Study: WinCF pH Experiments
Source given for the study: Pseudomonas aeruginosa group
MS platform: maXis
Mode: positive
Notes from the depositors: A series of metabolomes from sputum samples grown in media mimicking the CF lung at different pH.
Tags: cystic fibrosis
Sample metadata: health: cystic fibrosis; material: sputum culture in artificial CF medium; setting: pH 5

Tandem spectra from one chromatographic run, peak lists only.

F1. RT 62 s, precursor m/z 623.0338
<pre>
623.0377 (100)
540.0087 (45)
477.9887 (23)
572.8853 (18)
542.0074 (17)
285.9417 (16)
540.9861 (15)
558.0483 (15)
512.2458 (15)
316.1796 (14)
601.8504 (14)
416.9351 (14)
331.9553 (13)
415.9716 (13)
455.9835 (13)
466.0712 (13)
559.0348 (13)
279.0893 (13)
193.0018 (13)
390.1414 (13)
444.5389 (12)
475.9761 (12)
577.1036 (12)
481.7875 (12)
261.0438 (12)
337.1836 (12)
398.9659 (12)
125.9909 (11)
</pre>

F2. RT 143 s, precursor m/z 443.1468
<pre>
233.0667 (100)
234.0726 (35)
136.0605 (15)
130.0910 (13)
218.1615 (13)
181.0049 (13)
302.1683 (13)
329.6593 (13)
113.0695 (12)
440.8498 (12)
257.0796 (12)
302.1268 (12)
232.1090 (11)
167.0788 (11)
116.0308 (11)
117.0371 (11)
181.0584 (11)
219.0828 (11)
246.0957 (11)
155.0842 (11)
171.0841 (11)
263.1353 (11)
144.8235 (10)
191.0102 (10)
414.7054 (10)
124.0860 (10)
120.0409 (10)
156.0833 (10)
</pre>

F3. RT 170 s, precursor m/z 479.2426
<pre>
286.1389 (100)
116.0707 (50)
383.1880 (44)
171.0769 (36)
251.1167 (32)
229.1509 (26)
173.0901 (23)
244.1314 (22)
268.1604 (22)
384.1955 (21)
268.1246 (21)
240.1681 (21)
422.2334 (21)
287.1388 (21)
217.1119 (20)
187.1076 (19)
336.6758 (19)
216.1026 (18)
252.1141 (18)
183.1481 (18)
284.1517 (17)
325.1572 (17)
255.1140 (17)
412.7005 (17)
389.0782 (15)
377.1768 (15)
438.2199 (15)
129.1042 (14)
</pre>

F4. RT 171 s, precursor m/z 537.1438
<pre>
241.0387 (100)
223.0266 (86)
371.0798 (57)
205.0161 (33)
259.0473 (21)
242.0398 (19)
389.0886 (14)
372.0842 (10)
224.0316 (7)
206.0200 (7)
391.1108 (6)
373.0977 (4)
355.1088 (4)
200.0009 (3)
390.0949 (3)
85.0901 (3)
467.2047 (3)
264.0617 (3)
392.1224 (3)
393.0780 (3)
203.0597 (3)
243.0443 (3)
234.1730 (2)
389.6508 (2)
397.6844 (2)
152.0520 (2)
116.0699 (2)
102.0528 (2)
</pre>

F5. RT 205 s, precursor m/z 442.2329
<pre>
120.0801 (100)
244.1041 (26)
131.0692 (18)
390.1333 (18)
303.0881 (17)
169.1527 (17)
272.0510 (17)
188.0466 (16)
202.1232 (15)
121.0820 (15)
360.1970 (15)
284.6891 (15)
104.0558 (15)
203.1361 (14)
335.6922 (14)
128.1058 (14)
261.1754 (14)
439.2653 (14)
417.2596 (14)
224.9754 (14)
355.1295 (14)
226.1307 (13)
250.1001 (13)
229.1658 (13)
383.2111 (13)
152.0569 (13)
116.0651 (13)
129.0999 (13)
</pre>

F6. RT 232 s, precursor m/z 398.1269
<pre>
207.0343 (100)
225.0437 (82)
189.0228 (43)
226.0368 (19)
190.0286 (19)
190.0857 (16)
237.1098 (16)
109.9859 (16)
219.0139 (16)
131.9773 (15)
341.2545 (15)
191.0158 (15)
205.7595 (14)
342.1548 (14)
129.0665 (14)
130.0979 (14)
240.0127 (14)
263.0710 (14)
129.1384 (14)
184.0781 (14)
204.2114 (13)
163.0990 (13)
163.0000 (13)
279.1789 (13)
222.1547 (12)
266.0771 (12)
120.0826 (12)
210.0673 (12)
</pre>

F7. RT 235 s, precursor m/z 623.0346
<pre>
623.0300 (100)
539.9981 (78)
469.2127 (38)
475.9943 (37)
328.2278 (30)
422.8528 (29)
110.0755 (29)
239.9262 (29)
425.7927 (29)
450.6992 (29)
153.0633 (28)
395.9891 (28)
126.0108 (26)
373.1951 (26)
393.9665 (26)
286.1363 (25)
428.2285 (24)
98.1349 (24)
321.1931 (24)
478.9941 (24)
362.1724 (23)
417.9724 (23)
489.2940 (23)
420.2327 (23)
526.0037 (23)
601.0647 (23)
335.2041 (22)
201.1234 (22)
</pre>

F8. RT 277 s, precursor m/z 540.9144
<pre>
352.9439 (100)
354.9419 (96)
379.0310 (58)
381.0284 (47)
540.9110 (39)
355.9548 (27)
210.0622 (23)
380.0375 (20)
152.9976 (20)
444.9464 (20)
381.0861 (18)
331.1732 (15)
298.2077 (15)
353.2348 (14)
202.9537 (14)
274.0327 (14)
199.9026 (14)
369.1932 (14)
103.0669 (14)
200.9511 (14)
353.9372 (14)
538.9192 (14)
459.9523 (14)
71.0321 (13)
353.9810 (13)
362.1461 (12)
269.1826 (12)
310.2768 (12)
</pre>

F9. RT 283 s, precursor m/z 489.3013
<pre>
489.3017 (100)
246.1494 (53)
413.2696 (30)
244.1661 (23)
108.0537 (22)
247.1540 (22)
389.1878 (21)
470.3022 (21)
136.0773 (20)
342.9678 (19)
350.3957 (19)
249.1361 (18)
470.2790 (18)
471.3019 (18)
98.0247 (17)
245.1659 (17)
243.1516 (17)
403.1414 (17)
120.0693 (17)
487.0766 (17)
221.1133 (17)
317.3115 (17)
368.1629 (17)
273.0979 (16)
298.1495 (16)
281.0885 (14)
452.2497 (14)
354.2349 (14)
</pre>

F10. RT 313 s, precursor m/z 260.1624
<pre>
159.0683 (100)
258.1845 (82)
186.0910 (42)
172.0771 (27)
173.0823 (16)
91.0565 (15)
160.0704 (14)
128.0471 (13)
153.0313 (13)
162.0773 (13)
175.0621 (12)
188.0600 (12)
192.0774 (12)
199.9893 (12)
137.0999 (11)
158.0556 (11)
156.0285 (11)
94.0973 (11)
223.9031 (11)
111.1080 (11)
177.9583 (10)
201.0392 (10)
200.1355 (10)
161.0969 (10)
193.1201 (10)
157.0183 (10)
130.0704 (10)
257.7108 (10)
</pre>

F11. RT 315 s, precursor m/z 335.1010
<pre>
162.0540 (100)
163.0582 (22)
174.0549 (12)
149.8927 (10)
216.1050 (10)
144.0431 (9)
170.8656 (9)
191.1474 (9)
234.1878 (8)
120.0429 (8)
188.9196 (8)
158.9295 (7)
236.9947 (7)
271.2938 (7)
156.1055 (7)
114.0692 (7)
164.0597 (6)
128.0561 (6)
149.0033 (6)
128.0719 (6)
184.0635 (6)
159.0648 (5)
132.0981 (5)
163.0863 (5)
200.0708 (5)
204.1542 (5)
231.1014 (5)
95.0871 (5)
</pre>

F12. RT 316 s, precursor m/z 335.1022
<pre>
162.0541 (100)
174.0532 (20)
163.0555 (20)
144.0446 (12)
159.0398 (4)
119.0875 (4)
220.1681 (4)
237.1171 (4)
214.0412 (4)
121.0993 (4)
136.1241 (3)
146.1083 (3)
215.0981 (3)
131.0835 (3)
115.9429 (3)
161.0137 (3)
175.0592 (3)
210.9697 (3)
99.0466 (3)
130.9424 (3)
114.0671 (3)
123.0760 (3)
120.0440 (3)
164.0602 (3)
97.0568 (3)
207.0614 (3)
214.9145 (3)
192.9103 (3)
</pre>

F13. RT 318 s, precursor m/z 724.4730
<pre>
437.1941 (100)
438.1965 (23)
103.1232 (14)
310.2595 (13)
439.1970 (10)
129.0951 (10)
407.3741 (9)
353.1051 (9)
444.1940 (9)
313.2976 (8)
209.1229 (8)
175.0348 (8)
164.9289 (8)
580.3153 (8)
400.9882 (8)
398.7861 (7)
561.1171 (7)
455.2085 (7)
462.1302 (7)
574.1309 (7)
308.2202 (6)
186.0833 (6)
304.1508 (6)
313.3328 (6)
359.2235 (6)
159.0873 (6)
468.2433 (6)
335.2654 (6)
</pre>

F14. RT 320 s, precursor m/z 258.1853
<pre>
159.0669 (100)
258.1829 (67)
172.0767 (43)
160.0720 (30)
173.0841 (27)
256.1714 (10)
154.9776 (10)
158.9947 (10)
177.0446 (9)
184.0736 (9)
143.0848 (8)
121.0978 (8)
186.0924 (8)
120.8436 (8)
174.0821 (8)
105.0661 (8)
154.9429 (7)
176.0595 (7)
212.1030 (7)
214.0761 (7)
144.0374 (7)
187.0903 (7)
168.0773 (7)
162.0672 (7)
60.0064 (6)
133.0434 (6)
72.0627 (6)
185.0864 (6)
</pre>

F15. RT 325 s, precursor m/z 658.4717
<pre>
244.2640 (100)
245.2645 (20)
246.2719 (11)
439.2027 (8)
162.0825 (8)
394.2626 (8)
449.2279 (8)
184.0799 (8)
358.1513 (7)
451.1680 (7)
544.1470 (7)
526.0906 (7)
138.0512 (6)
288.2901 (6)
301.1774 (6)
225.0946 (6)
531.2413 (6)
140.0694 (6)
285.0380 (6)
406.9778 (6)
522.1906 (6)
355.0695 (6)
188.0629 (6)
345.2057 (6)
140.8751 (5)
475.2213 (5)
494.1472 (5)
182.9570 (5)
</pre>

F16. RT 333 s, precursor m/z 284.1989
<pre>
159.0682 (100)
160.0726 (38)
184.0738 (34)
196.0750 (33)
268.2689 (29)
183.0685 (27)
185.0800 (27)
172.0766 (26)
198.0900 (25)
158.0599 (24)
186.0546 (17)
284.2005 (16)
173.0816 (15)
197.0731 (15)
269.2626 (15)
210.0918 (15)
163.1113 (13)
146.0698 (13)
141.0661 (13)
111.0493 (12)
165.1664 (12)
170.0610 (12)
133.1029 (12)
212.1082 (12)
159.9308 (11)
106.0872 (11)
175.0653 (11)
186.0926 (11)
</pre>

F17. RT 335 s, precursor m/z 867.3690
<pre>
453.1661 (100)
454.1737 (42)
455.1716 (11)
456.1777 (5)
392.7997 (3)
437.1914 (3)
456.9368 (3)
216.1286 (2)
280.3224 (2)
311.2531 (2)
453.1122 (2)
415.2140 (2)
454.2951 (2)
405.2793 (2)
456.8433 (2)
420.3877 (2)
438.1909 (2)
452.9091 (2)
335.2260 (2)
367.3698 (2)
309.1777 (2)
457.1450 (2)
490.2532 (2)
833.3382 (2)
282.2894 (2)
355.9202 (2)
384.1843 (2)
482.1186 (2)
</pre>

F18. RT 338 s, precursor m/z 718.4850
<pre>
304.2818 (100)
437.1877 (37)
305.2862 (20)
302.3015 (13)
306.2870 (10)
438.1939 (10)
282.2860 (9)
122.0812 (9)
308.2344 (8)
135.0986 (8)
505.1968 (8)
213.1812 (7)
437.2969 (7)
473.1949 (6)
547.2806 (6)
281.2646 (6)
304.3555 (6)
365.1933 (6)
400.8491 (6)
557.1364 (6)
419.1573 (6)
366.8095 (6)
301.3184 (6)
252.2703 (5)
345.1757 (5)
578.8082 (5)
201.1180 (5)
323.2016 (5)
</pre>

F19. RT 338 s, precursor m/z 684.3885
<pre>
270.1839 (100)
272.2020 (46)
272.3000 (30)
437.1999 (25)
271.1837 (24)
287.2770 (11)
119.9907 (11)
358.2148 (10)
388.8381 (10)
486.2600 (9)
584.2343 (9)
273.2028 (9)
497.9672 (9)
549.2121 (9)
413.1317 (8)
512.1321 (8)
177.1107 (8)
413.1640 (8)
268.1630 (8)
415.1988 (8)
461.1097 (8)
568.2783 (8)
189.1027 (8)
265.1184 (8)
462.6861 (8)
135.0824 (7)
269.1795 (7)
273.1072 (7)
</pre>

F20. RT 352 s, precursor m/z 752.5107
<pre>
437.1938 (100)
438.1998 (29)
338.3046 (24)
454.1926 (15)
337.0940 (14)
480.3534 (14)
187.0832 (13)
258.1488 (13)
313.2652 (12)
337.2375 (12)
252.2616 (12)
339.2468 (11)
350.2436 (11)
429.8887 (11)
129.0504 (11)
439.1956 (11)
603.3098 (11)
338.1847 (11)
449.2918 (11)
483.2593 (11)
155.0720 (11)
338.2395 (11)
204.0826 (10)
416.2051 (10)
477.2045 (10)
142.9306 (10)
225.1904 (10)
656.1830 (10)
</pre>

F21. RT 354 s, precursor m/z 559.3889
<pre>
272.2006 (100)
288.1946 (47)
270.1806 (29)
289.2010 (15)
451.2101 (10)
284.2163 (10)
139.1159 (10)
247.0538 (10)
129.1450 (10)
262.1527 (10)
273.2587 (10)
271.1815 (10)
475.2145 (10)
272.2358 (9)
323.3306 (9)
119.0845 (9)
195.1615 (9)
293.2137 (9)
490.3235 (9)
224.0133 (8)
288.2889 (8)
371.2278 (8)
409.7211 (8)
242.2534 (8)
409.3511 (8)
158.9246 (8)
273.0780 (8)
138.0535 (8)
</pre>

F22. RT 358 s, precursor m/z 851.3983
<pre>
437.1964 (100)
524.2719 (46)
438.1908 (31)
279.1490 (15)
416.2249 (14)
525.3253 (14)
439.2279 (13)
436.1796 (12)
467.1831 (12)
177.0052 (12)
204.0863 (12)
425.0469 (12)
591.2857 (12)
661.1747 (12)
808.9775 (12)
579.5221 (12)
612.9411 (12)
481.2378 (11)
439.1933 (11)
305.8178 (11)
441.2966 (11)
177.1137 (11)
401.1922 (10)
502.2667 (10)
438.3119 (10)
529.1226 (10)
718.2750 (10)
705.0977 (10)
</pre>

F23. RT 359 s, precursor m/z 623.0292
<pre>
342.2981 (100)
283.0268 (75)
541.0202 (62)
135.0065 (59)
337.2382 (59)
213.1642 (56)
217.0678 (53)
307.1576 (53)
331.9733 (53)
461.2729 (51)
423.1680 (50)
543.7162 (50)
285.1288 (50)
259.1395 (48)
389.0937 (48)
421.1913 (48)
195.1394 (47)
218.0823 (46)
289.2045 (46)
558.0325 (46)
317.3230 (45)
620.3352 (45)
282.2562 (44)
316.3283 (44)
475.2129 (44)
502.2845 (44)
286.0492 (43)
309.9684 (43)
</pre>

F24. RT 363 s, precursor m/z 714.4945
<pre>
282.2799 (100)
300.2879 (15)
437.1908 (14)
211.2036 (12)
283.2805 (10)
316.3205 (9)
301.2953 (9)
253.2823 (7)
147.1340 (7)
438.1985 (7)
556.4858 (7)
299.2242 (7)
69.9292 (7)
124.9978 (7)
412.2000 (7)
211.1348 (7)
302.7355 (7)
265.0803 (6)
282.2397 (6)
418.1700 (6)
346.2854 (6)
475.2393 (6)
119.0865 (6)
284.2874 (6)
228.1141 (6)
294.9560 (6)
296.2205 (6)
303.1923 (6)
</pre>

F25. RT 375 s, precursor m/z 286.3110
<pre>
159.0676 (100)
160.0744 (66)
172.0766 (51)
184.0745 (37)
168.0779 (23)
284.1972 (20)
185.0829 (20)
186.0872 (18)
143.8279 (14)
208.1790 (14)
135.1124 (14)
146.0943 (14)
116.0459 (13)
149.1348 (13)
109.0998 (12)
200.1135 (12)
97.9914 (12)
125.0579 (12)
130.0617 (12)
212.0890 (12)
268.3070 (12)
149.0595 (12)
60.9541 (12)
112.9851 (12)
171.9539 (12)
195.1369 (12)
145.0487 (11)
175.0644 (11)
</pre>

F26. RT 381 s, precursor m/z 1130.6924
<pre>
480.3070 (100)
482.3168 (42)
481.3103 (24)
339.2877 (15)
462.2938 (11)
340.2901 (9)
218.0705 (8)
319.2192 (8)
308.3061 (8)
245.0646 (8)
293.2274 (8)
341.2691 (8)
483.1362 (8)
366.1936 (7)
386.4710 (7)
223.2703 (7)
673.3918 (7)
307.2167 (7)
366.1251 (7)
517.2965 (7)
524.2640 (7)
673.4279 (7)
692.2880 (7)
503.2961 (6)
264.2715 (6)
497.3560 (6)
463.3038 (6)
544.3511 (6)
</pre>

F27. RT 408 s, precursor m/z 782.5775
<pre>
341.3042 (100)
184.0732 (92)
482.3226 (81)
342.3053 (34)
483.3275 (34)
464.3077 (32)
310.3214 (30)
782.5670 (23)
146.9833 (15)
461.2597 (15)
465.3080 (13)
421.2699 (12)
599.4987 (12)
217.0647 (12)
422.8529 (10)
484.3377 (10)
233.9995 (9)
327.2096 (9)
527.4180 (9)
425.3336 (9)
464.4157 (9)
98.9834 (9)
104.1108 (9)
173.0239 (9)
426.7896 (9)
285.2292 (9)
329.1830 (9)
478.2289 (9)
</pre>

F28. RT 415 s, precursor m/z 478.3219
<pre>
478.3217 (100)
345.2432 (7)
129.1157 (7)
342.3312 (7)
355.3020 (7)
260.1455 (7)
98.0680 (7)
213.0742 (6)
326.3438 (6)
136.0524 (6)
175.1326 (6)
136.9930 (6)
176.1455 (6)
395.4004 (6)
184.0382 (6)
184.0827 (6)
239.0897 (6)
137.0931 (5)
178.0487 (5)
180.0542 (5)
344.2169 (5)
174.0479 (5)
461.4735 (5)
309.0941 (5)
314.1821 (5)
341.3022 (5)
179.1804 (5)
223.0654 (5)
</pre>

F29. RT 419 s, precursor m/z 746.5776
<pre>
184.0724 (100)
605.5499 (25)
177.1101 (23)
395.2732 (12)
607.5624 (11)
221.1439 (11)
185.0777 (11)
606.5477 (11)
263.8932 (10)
396.2816 (10)
73.9478 (10)
642.4951 (9)
344.2531 (9)
449.3579 (9)
204.0860 (9)
186.0753 (9)
403.3560 (9)
166.7952 (9)
283.1948 (9)
155.1013 (8)
117.0907 (8)
479.3679 (8)
104.1066 (8)
504.3386 (7)
687.3585 (7)
205.0925 (7)
483.4064 (7)
604.6074 (7)
</pre>

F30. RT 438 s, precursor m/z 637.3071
<pre>
581.2425 (100)
353.2699 (24)
526.1939 (24)
525.1762 (22)
306.2593 (20)
335.2953 (18)
311.2574 (17)
339.2964 (16)
96.0880 (16)
337.0195 (16)
343.2204 (16)
347.2511 (15)
439.3027 (15)
285.3233 (15)
394.2035 (15)
277.2227 (14)
137.0628 (14)
365.2015 (14)
618.7023 (14)
377.2768 (14)
525.2371 (13)
208.1385 (13)
301.2119 (13)
313.2701 (13)
309.2897 (13)
320.1540 (13)
327.2349 (12)
383.1838 (12)
</pre>

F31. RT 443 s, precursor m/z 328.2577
<pre>
328.2624 (100)
159.1127 (14)
159.0677 (13)
109.1009 (13)
138.1446 (10)
185.1191 (9)
170.9566 (9)
172.0799 (9)
135.0779 (9)
184.0717 (9)
95.0813 (8)
185.0831 (8)
187.1099 (8)
201.1602 (8)
325.2025 (8)
91.0546 (7)
165.1589 (7)
257.1814 (7)
129.0275 (7)
146.0579 (7)
156.0857 (7)
293.8368 (7)
326.2632 (7)
137.0976 (7)
186.0856 (7)
123.0826 (6)
145.1058 (6)
161.1323 (6)
</pre>

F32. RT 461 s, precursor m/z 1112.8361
<pre>
782.5654 (100)
756.5528 (44)
783.5667 (44)
784.5692 (22)
757.5447 (17)
756.7107 (16)
468.3347 (15)
582.3648 (15)
380.2747 (14)
723.5284 (14)
366.1310 (13)
481.2459 (13)
758.5591 (13)
630.1160 (13)
782.3614 (13)
839.6387 (12)
782.6534 (12)
398.1121 (11)
165.1308 (11)
772.3138 (11)
784.6359 (11)
786.3027 (10)
789.4104 (10)
799.6075 (10)
698.4673 (10)
184.0798 (10)
412.4253 (10)
421.1010 (10)
</pre>

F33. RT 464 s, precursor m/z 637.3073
<pre>
581.2432 (100)
525.1769 (34)
582.2476 (28)
637.3111 (19)
583.2515 (13)
379.2895 (12)
393.0789 (11)
266.9800 (10)
136.0779 (9)
264.3105 (9)
449.1583 (9)
184.0721 (9)
255.2282 (9)
127.0843 (8)
377.0996 (8)
185.0852 (8)
211.0393 (8)
496.3771 (8)
527.1912 (8)
164.9293 (8)
239.0559 (8)
337.2303 (8)
279.1989 (8)
319.2676 (8)
278.2133 (8)
282.2690 (8)
286.3115 (8)
241.1103 (7)
</pre>

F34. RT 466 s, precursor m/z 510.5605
<pre>
510.5594 (100)
451.3368 (27)
451.3483 (22)
184.0702 (20)
199.0525 (20)
255.2984 (17)
393.8529 (16)
316.7209 (15)
212.0862 (14)
160.1376 (14)
344.2136 (13)
453.3427 (13)
228.2362 (13)
149.1081 (13)
257.0768 (13)
282.3199 (13)
174.0507 (13)
227.0946 (13)
163.1474 (12)
217.1911 (12)
501.3500 (12)
101.0590 (12)
230.1240 (12)
398.9305 (12)
256.2171 (12)
256.2775 (12)
190.9995 (11)
204.0894 (11)
</pre>

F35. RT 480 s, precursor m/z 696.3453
<pre>
637.3121 (100)
659.2841 (94)
581.2397 (92)
638.3112 (34)
582.2430 (24)
677.2908 (17)
583.2314 (17)
184.0724 (14)
339.2122 (13)
659.4109 (13)
555.3934 (12)
457.3833 (11)
155.0941 (11)
418.0762 (11)
641.3754 (11)
393.0829 (10)
525.1957 (10)
580.1586 (10)
358.7460 (9)
660.3062 (9)
447.3594 (9)
337.2089 (9)
526.1836 (9)
311.2715 (9)
378.3239 (9)
215.1334 (8)
582.1616 (8)
543.9896 (8)
</pre>

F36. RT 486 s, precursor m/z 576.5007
<pre>
576.4938 (100)
298.3099 (65)
219.1730 (25)
293.2173 (22)
299.3133 (21)
291.2702 (21)
425.1740 (16)
272.2871 (16)
284.3057 (16)
172.1205 (15)
217.0737 (15)
151.1513 (15)
310.1959 (15)
339.2131 (15)
116.0501 (14)
316.3102 (14)
147.1194 (14)
298.7986 (14)
211.1664 (14)
473.7884 (14)
297.1344 (13)
298.3539 (13)
138.8254 (13)
149.0254 (13)
412.0907 (13)
220.1792 (13)
74.9426 (13)
184.0692 (13)
</pre>

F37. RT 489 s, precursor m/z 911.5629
<pre>
553.2588 (100)
554.2607 (55)
555.2604 (18)
553.3845 (12)
583.3468 (11)
909.6575 (11)
184.0690 (11)
167.0368 (10)
298.3314 (10)
447.4939 (10)
274.1006 (10)
548.8450 (10)
373.2107 (9)
556.9402 (9)
439.1945 (9)
560.3605 (9)
290.0197 (8)
794.5854 (8)
554.3508 (8)
556.2884 (8)
567.3082 (8)
908.6926 (8)
393.1702 (8)
909.5556 (8)
487.3134 (7)
501.4517 (7)
322.2273 (7)
557.3156 (7)
</pre>

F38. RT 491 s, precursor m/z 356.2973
<pre>
356.2950 (100)
105.0710 (23)
109.1003 (23)
174.0522 (19)
242.2785 (15)
111.1188 (15)
191.0928 (14)
234.1974 (14)
312.2580 (14)
159.1178 (14)
173.0816 (13)
296.1384 (13)
107.0869 (13)
125.0800 (12)
95.0853 (12)
279.0761 (12)
123.1168 (12)
190.1186 (12)
135.1128 (11)
118.0782 (11)
161.0947 (11)
149.1299 (11)
216.1318 (11)
254.2892 (11)
339.2564 (10)
123.0476 (10)
151.0806 (10)
155.1413 (10)
</pre>

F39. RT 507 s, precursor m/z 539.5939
<pre>
282.3153 (100)
520.5851 (73)
539.5941 (61)
283.3251 (39)
367.3792 (37)
537.4266 (36)
286.3078 (35)
130.0680 (33)
415.3687 (32)
397.3623 (32)
98.0658 (31)
282.1219 (30)
287.3186 (30)
138.0510 (29)
268.3047 (29)
156.0656 (29)
184.0741 (28)
492.5436 (27)
366.3857 (27)
112.1222 (26)
288.3087 (26)
476.4561 (26)
173.0785 (25)
297.2845 (25)
398.3560 (25)
405.3265 (25)
495.5701 (25)
402.9250 (24)
</pre>

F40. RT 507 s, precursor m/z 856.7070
<pre>
184.0716 (100)
795.6130 (12)
207.1213 (11)
204.0839 (10)
138.0463 (9)
259.1837 (8)
186.0763 (7)
186.1050 (7)
245.0548 (7)
671.6016 (7)
245.0890 (7)
206.1612 (7)
367.1426 (7)
527.3441 (7)
762.5881 (7)
716.4578 (6)
168.0734 (6)
669.4861 (6)
72.0120 (6)
714.6234 (6)
795.5701 (6)
366.3183 (6)
476.3694 (6)
597.3561 (6)
376.2690 (6)
651.6161 (6)
853.6608 (6)
185.0727 (5)
</pre>

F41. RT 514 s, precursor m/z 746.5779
<pre>
184.0714 (100)
605.5511 (22)
185.0775 (11)
606.5513 (10)
186.0801 (5)
341.3160 (4)
607.5531 (4)
149.8658 (4)
339.2883 (3)
157.0281 (3)
744.5901 (3)
743.5965 (3)
263.2283 (3)
101.0746 (3)
54.0377 (3)
577.5317 (3)
52.0674 (3)
104.1137 (2)
90.9161 (2)
111.0451 (2)
218.1463 (2)
167.1804 (2)
308.3633 (2)
97.1017 (2)
239.1260 (2)
609.5175 (2)
219.1685 (2)
311.0990 (2)
</pre>

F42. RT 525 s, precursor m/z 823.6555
<pre>
184.0727 (100)
423.3258 (91)
424.3318 (51)
441.3290 (42)
185.0736 (22)
442.3341 (22)
186.0851 (12)
528.3477 (11)
125.0756 (11)
510.5757 (10)
823.6625 (9)
135.0804 (9)
337.2566 (9)
747.5046 (9)
687.7041 (9)
766.5781 (9)
345.2208 (8)
401.3418 (8)
125.0000 (8)
208.0813 (8)
481.2422 (8)
626.5543 (8)
293.2209 (8)
635.6024 (8)
783.5695 (8)
142.0455 (8)
175.1090 (7)
282.1327 (7)
</pre>

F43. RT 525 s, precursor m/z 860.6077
<pre>
184.0735 (100)
518.4902 (39)
262.2523 (20)
500.4871 (19)
519.4814 (18)
307.1821 (17)
857.5670 (16)
476.3534 (16)
127.1134 (15)
161.1225 (14)
400.2851 (14)
810.6125 (14)
857.4506 (14)
117.0910 (13)
126.1315 (13)
185.0747 (13)
204.0802 (13)
461.3542 (13)
352.3035 (13)
274.1107 (12)
488.5050 (12)
564.3535 (12)
578.5083 (12)
856.5623 (12)
519.4012 (11)
858.7141 (11)
366.2814 (11)
596.4006 (11)
</pre>

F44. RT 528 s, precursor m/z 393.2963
<pre>
149.0232 (100)
150.0250 (14)
131.8882 (11)
335.3026 (10)
111.1228 (9)
167.0341 (9)
187.1564 (8)
293.2104 (8)
326.1642 (8)
377.3154 (7)
95.0833 (7)
233.2552 (7)
257.1243 (7)
354.3546 (7)
391.2138 (7)
163.1472 (6)
279.1987 (6)
123.1136 (6)
145.0964 (5)
391.3042 (5)
332.1470 (5)
264.2651 (4)
111.0495 (4)
147.1242 (4)
393.2924 (4)
151.1073 (4)
363.0130 (3)
149.8248 (3)
</pre>

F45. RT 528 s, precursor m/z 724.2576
<pre>
683.2324 (100)
184.0724 (78)
685.2302 (46)
684.2383 (42)
686.2330 (18)
185.0737 (16)
682.7864 (9)
413.2674 (9)
321.2361 (9)
186.0743 (9)
337.0839 (8)
721.6937 (8)
126.0511 (8)
382.4449 (8)
721.5388 (8)
643.2901 (8)
197.1242 (7)
393.2950 (7)
204.1005 (7)
227.2051 (7)
130.1568 (7)
184.1163 (7)
137.1303 (7)
349.0611 (7)
383.1605 (7)
446.2711 (6)
367.3204 (6)
681.2084 (6)
</pre>

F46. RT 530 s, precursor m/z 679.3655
<pre>
565.2538 (100)
509.1813 (96)
335.1793 (68)
510.1923 (49)
566.2563 (31)
453.1191 (31)
493.4124 (29)
621.3172 (28)
279.1117 (28)
643.2894 (27)
223.0646 (20)
243.1957 (20)
197.1890 (18)
271.2017 (18)
367.1920 (18)
225.2266 (17)
453.2323 (17)
338.9570 (17)
337.1953 (16)
367.3142 (16)
537.5199 (16)
221.1494 (15)
255.0733 (15)
383.3640 (15)
478.3306 (15)
620.5201 (15)
621.1591 (15)
287.3087 (15)
</pre>

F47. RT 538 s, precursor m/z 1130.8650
<pre>
510.5599 (100)
511.5609 (40)
507.3471 (17)
512.5602 (9)
174.1497 (7)
511.2566 (7)
508.2841 (6)
509.3047 (6)
505.3530 (6)
815.7003 (6)
445.4391 (5)
527.5450 (5)
257.1556 (5)
610.4422 (5)
322.3515 (5)
506.3455 (5)
510.3431 (5)
538.5130 (5)
476.3217 (5)
621.3094 (5)
365.2159 (5)
514.5753 (5)
515.4164 (5)
508.3824 (5)
605.5410 (5)
812.5866 (4)
480.2341 (4)
514.5368 (4)
</pre>

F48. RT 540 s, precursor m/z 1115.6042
<pre>
495.2967 (100)
643.2876 (42)
496.5298 (40)
494.3542 (40)
498.4886 (35)
474.3238 (31)
496.3093 (29)
621.3328 (25)
497.2942 (24)
496.5706 (24)
475.3116 (22)
473.3217 (18)
493.3360 (18)
646.2910 (17)
277.1136 (16)
644.2844 (14)
471.3988 (14)
497.3702 (13)
496.4001 (13)
489.3606 (13)
622.3172 (13)
789.6180 (13)
408.1298 (12)
184.0692 (12)
259.1684 (12)
493.4055 (12)
643.3785 (11)
492.5758 (11)
</pre>

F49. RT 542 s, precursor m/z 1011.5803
<pre>
391.2784 (100)
643.2899 (43)
392.2811 (35)
644.2877 (25)
393.2943 (13)
520.5134 (12)
621.3057 (11)
394.3353 (10)
645.2966 (9)
389.2990 (9)
389.3358 (8)
387.3222 (8)
390.3419 (8)
390.3754 (8)
659.2596 (7)
391.2114 (6)
694.9713 (6)
622.3135 (6)
376.3264 (6)
522.2208 (6)
261.1359 (5)
345.3155 (5)
433.3266 (5)
193.0838 (5)
388.1597 (5)
184.0674 (5)
390.1517 (5)
502.4812 (5)
</pre>

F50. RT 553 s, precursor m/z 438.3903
<pre>
132.1020 (100)
133.1048 (28)
114.1411 (14)
203.0731 (14)
339.0976 (13)
405.3748 (13)
175.1429 (12)
139.0968 (12)
124.0878 (11)
121.0980 (10)
134.0860 (10)
174.1530 (10)
191.1772 (10)
436.3907 (10)
247.2456 (9)
86.1049 (9)
107.0484 (9)
192.1817 (9)
284.1518 (9)
408.4335 (9)
194.1930 (9)
230.0355 (8)
277.3442 (8)
271.3129 (8)
381.2550 (8)
135.1180 (8)
94.9164 (8)
368.2722 (8)
</pre>

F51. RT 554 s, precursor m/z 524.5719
<pre>
524.5761 (100)
506.5478 (13)
286.3093 (13)
253.2401 (10)
331.2988 (9)
522.6434 (9)
122.1052 (9)
300.0392 (9)
270.2858 (8)
207.9515 (8)
305.2712 (8)
389.0963 (8)
132.0956 (7)
379.1699 (7)
466.3827 (7)
467.5295 (7)
273.2941 (7)
282.3069 (7)
382.0279 (7)
522.5434 (7)
279.0517 (7)
284.3161 (7)
174.1469 (7)
281.2389 (7)
309.3097 (6)
504.5440 (6)
296.3219 (6)
169.1237 (6)
</pre>
